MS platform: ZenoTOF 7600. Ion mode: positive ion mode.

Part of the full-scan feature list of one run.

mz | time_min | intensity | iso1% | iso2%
537.761 | 2.84 | 1.4e3 | 69 | -
586.783 | 2.84 | 5.4e2 | - | -
577.501 | 2.84 | 4.8e2 | 71 | -
560.021 | 2.84 | 3.7e2 | - | -
1128.038 | 2.84 | 2.5e2 | - | -
769.331 | 2.84 | 2.2e2 | 127 | -
669.321 | 2.84 | 9.6e2 | - | -
716.679 | 2.84 | 4.5e2 | 110 | -
559.770 | 2.84 | 4.4e2 | - | -
1127.035 | 2.84 | 3.1e2 | 119 | -
577.034 | 2.84 | 2.8e2 | - | -
516.250 | 2.84 | 2.2e2 | - | -
586.281 | 2.84 | 1.8e3 | - | -
692.999 | 2.84 | 9.9e2 | 109 | -
693.668 | 2.84 | 6.4e2 | - | -
502.242 | 2.84 | 3.9e2 | - | -
586.532 | 2.85 | 8.7e2 | - | -
780.705 | 2.85 | 4.1e2 | 115 | -
559.519 | 2.85 | 3.2e2 | - | -
509.841 | 2.85 | 1.7e2 | - | -
509.041 | 2.85 | 6.1e2 | - | -
636.049 | 2.85 | 1.9e3 | 96 | -
847.729 | 2.85 | 2.0e2 | 157 | -
515.749 | 2.85 | 7.5e2 | - | -
663.317 | 2.85 | 5.3e2 | 95 | -
1084.019 | 2.85 | 3.7e2 | - | -
670.323 | 2.85 | 2.7e2 | - | -
669.655 | 2.86 | 9.7e2 | 11 | -
520.252 | 2.86 | 6.2e2 | - | -
509.641 | 2.86 | 3.8e2 | - | -
515.499 | 2.86 | 7.9e2 | 67 | -
509.240 | 2.86 | 7.1e2 | - | -
640.310 | 2.86 | 4.8e2 | 99 | -
555.743 | 2.86 | 4.2e2 | 47 | -
555.994 | 2.86 | 3.8e2 | 35 | -
740.656 | 2.86 | 2.7e2 | - | -
810.383 | 2.86 | 1.7e2 | - | -
509.441 | 2.86 | 5.4e2 | - | -
502.743 | 2.86 | 2.3e2 | - | -
606.627 | 2.86 | 2.1e2 | 143 | -
607.538 | 2.86 | 1.1e3 | 87 | -
520.002 | 2.86 | 6.2e2 | 57 | -
669.989 | 2.86 | 5.8e2 | - | -
502.493 | 2.86 | 3.6e2 | - | -
555.492 | 2.86 | 1.7e2 | - | -
520.753 | 2.87 | 2.4e2 | - | -
607.788 | 2.87 | 1.1e3 | 55 | -
1083.518 | 2.87 | 3.6e2 | 84 | -
715.991 | 2.89 | 4.9e2 | 115 | -
534.760 | 2.89 | 2.1e2 | 58 | -
643.052 | 2.89 | 2.0e2 | - | -
535.012 | 2.90 | 1.9e2 | - | -
571.037 | 2.91 | 8.1e2 | - | -
592.533 | 2.91 | 1.9e2 | 110 | -
570.774 | 2.91 | 3.6e2 | 75 | -
524.750 | 2.91 | 5.6e2 | 59 | -
572.047 | 2.92 | 2.5e2 | - | -
525.001 | 2.92 | 6.1e2 | 33 | -
505.100 | 2.92 | 1.7e2 | - | -
549.267 | 2.93 | 3.2e2 | - | -
577.037 | 2.93 | 1.7e2 | - | -
549.016 | 2.94 | 3.9e2 | 58 | -
538.008 | 2.94 | 1.9e2 | - | -
752.022 | 2.95 | 4.1e2 | 107 | -
538.259 | 2.95 | 2.6e2 | - | -
636.794 | 2.95 | 2.4e2 | - | -
636.546 | 2.95 | 5.8e2 | - | -
565.270 | 2.95 | 3.8e2 | - | -
693.328 | 2.96 | 1.8e2 | 129 | -
636.296 | 2.96 | 3.3e2 | 81 | -
586.277 | 2.96 | 2.9e2 | - | -
505.105 | 2.96 | 1.8e2 | - | -
608.034 | 2.97 | 2.3e2 | - | -
723.011 | 2.97 | 7.7e2 | 86 | -
515.746 | 2.97 | 2.1e2 | 63 | -
640.638 | 2.97 | 1.9e2 | - | -
669.650 | 2.97 | 1.9e2 | 165 | -
640.962 | 2.97 | 1.7e2 | - | -
515.996 | 2.98 | 2.6e2 | - | -
663.979 | 2.98 | 2.0e2 | - | -
520.247 | 2.98 | 1.9e2 | 52 | -
543.261 | 2.98 | 1.3e3 | - | -
679.307 | 2.98 | 2.7e2 | 92 | -
640.970 | 2.98 | 2.6e2 | - | -
693.997 | 2.98 | 2.0e2 | - | -
669.177 | 3.02 | 2.0e2 | - | -
563.050 | 3.03 | 1.9e2 | - | -
505.101 | 3.04 | 2.0e2 | 27 | -
555.054 | 3.04 | 1.7e2 | - | -
656.341 | 3.05 | 2.1e2 | - | -
676.569 | 3.07 | 4.7e2 | - | -
677.321 | 3.07 | 2.9e2 | 34 | -
676.819 | 3.08 | 7.4e2 | - | -
741.196 | 3.08 | 1.8e2 | - | -
541.657 | 3.08 | 3.1e2 | - | -
541.856 | 3.08 | 1.8e2 | - | -
677.070 | 3.09 | 6.9e2 | - | -
815.218 | 3.09 | 1.8e2 | - | -
645.820 | 3.11 | 2.1e2 | 61 | -
556.742 | 3.13 | 2.5e2 | - | -
